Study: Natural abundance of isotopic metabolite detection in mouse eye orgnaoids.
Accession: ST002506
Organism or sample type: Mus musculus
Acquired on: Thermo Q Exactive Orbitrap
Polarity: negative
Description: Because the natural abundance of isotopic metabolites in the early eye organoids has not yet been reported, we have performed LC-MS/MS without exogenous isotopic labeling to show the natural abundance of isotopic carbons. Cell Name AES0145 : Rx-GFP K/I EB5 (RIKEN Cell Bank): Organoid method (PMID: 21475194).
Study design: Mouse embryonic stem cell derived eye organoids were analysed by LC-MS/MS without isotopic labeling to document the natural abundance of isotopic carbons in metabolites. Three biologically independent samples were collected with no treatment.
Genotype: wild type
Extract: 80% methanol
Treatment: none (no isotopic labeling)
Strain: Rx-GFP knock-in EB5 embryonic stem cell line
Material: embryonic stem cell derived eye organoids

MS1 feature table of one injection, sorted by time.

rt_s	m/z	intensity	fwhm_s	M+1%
599	88.019	8.6e4	62	-
599	400.131	8.6e4	18	-
599	202.083	7.8e4	15	-
599	116.045	6.1e4	28	-
599	177.125	5.4e4	52	-
599	119.073	4.7e4	26	-
600	174.033	4.3e5	10	-
600	174.047	4.3e5	10	-
600	118.058	4.0e5	15	-
600	174.049	3.9e5	13	-
600	156.030	3.7e5	10	-
600	378.137	1.9e5	18	-
600	173.979	1.8e5	13	-
600	175.038	1.7e5	11	-
600	138.971	1.5e5	10	-
600	132.030	1.2e5	15	-
600	174.282	1.1e5	11	-
600	416.105	1.1e5	18	-
600	173.799	9.2e4	10	-
600	269.088	6.1e4	18	-
600	115.076	5.0e4	29	-
600	72.993	4.9e4	11	-
602	261.072	6.2e5	13	11
602	72.009	4.2e5	26	-
602	89.044	4.1e5	11	-
602	152.002	3.7e5	13	-
602	112.040	2.4e5	29	-
602	174.104	1.3e5	16	-
602	208.083	1.0e5	21	-
602	267.072	1.0e5	28	-
602	149.061	5.4e4	39	-
602	136.049	5.2e4	29	-
604	61.020	5.0e5	67	-
604	237.109	3.3e5	21	-
604	214.039	8.7e4	29	-
604	116.038	8.3e4	186	-
604	74.092	8.3e4	28	-
604	216.068	7.6e4	13	-
604	261.065	7.0e4	11	-
605	304.134	7.5e5	25	-
605	118.086	6.1e5	13	-
605	119.048	5.7e5	25	-
605	175.072	3.0e5	11	-
605	245.114	2.3e5	21	-
605	118.065	1.8e5	15	-
605	664.120	1.5e5	11	-
605	74.008	1.3e5	31	-
605	136.052	1.1e5	31	-
605	191.983	8.6e4	20	-
605	281.027	7.9e4	10	-
605	75.022	7.8e4	33	-
605	141.066	7.5e4	18	-
605	501.193	7.3e4	16	-
605	243.062	7.3e4	10	-
605	447.104	6.7e4	15	-
605	215.056	6.5e4	10	-
605	382.075	6.0e4	7	-
605	262.060	5.8e4	28	-
605	106.041	5.5e4	16	-
605	73.957	5.3e4	25	-
605	191.113	4.9e4	10	-
605	357.069	4.7e4	21	-
605	321.097	4.3e4	13	-
607	89.044	3.5e5	15	-
607	328.058	2.1e5	23	-
607	215.065	1.3e5	15	-
607	74.042	1.2e5	15	-
607	203.150	8.0e4	33	-
607	241.094	5.9e4	8	-
607	142.087	5.7e4	13	-
607	110.036	5.7e4	49	-
607	211.109	5.2e4	23	-
607	103.023	4.6e4	10	-
607	87.045	4.2e4	13	-
609	117.917	1.7e5	21	-
609	118.037	1.2e5	15	-
609	191.056	7.5e4	18	-
609	432.079	7.1e4	10	-
609	276.040	6.3e4	23	-
609	305.079	5.0e4	10	-
610	118.016	4.4e5	16	-
610	89.035	2.4e5	16	-
610	74.042	9.8e4	25	-
610	131.044	7.8e4	18	-
610	156.103	6.5e4	23	-
610	165.075	4.8e4	11	-
612	85.030	2.4e5	31	-
612	92.038	2.3e5	31	-
612	116.063	1.5e5	10	-
612	92.059	8.6e4	12	-
612	130.128	6.9e4	23	-
612	105.009	3.5e4	21	-
613	246.038	1.6e5	20	-
613	501.046	4.9e4	16	-
615	89.034	2.7e5	23	-
615	281.108	2.2e5	13	-
615	74.027	1.7e5	16	-
615	231.039	1.6e5	16	-
615	111.009	1.4e5	16	-
615	321.053	1.4e5	8	-
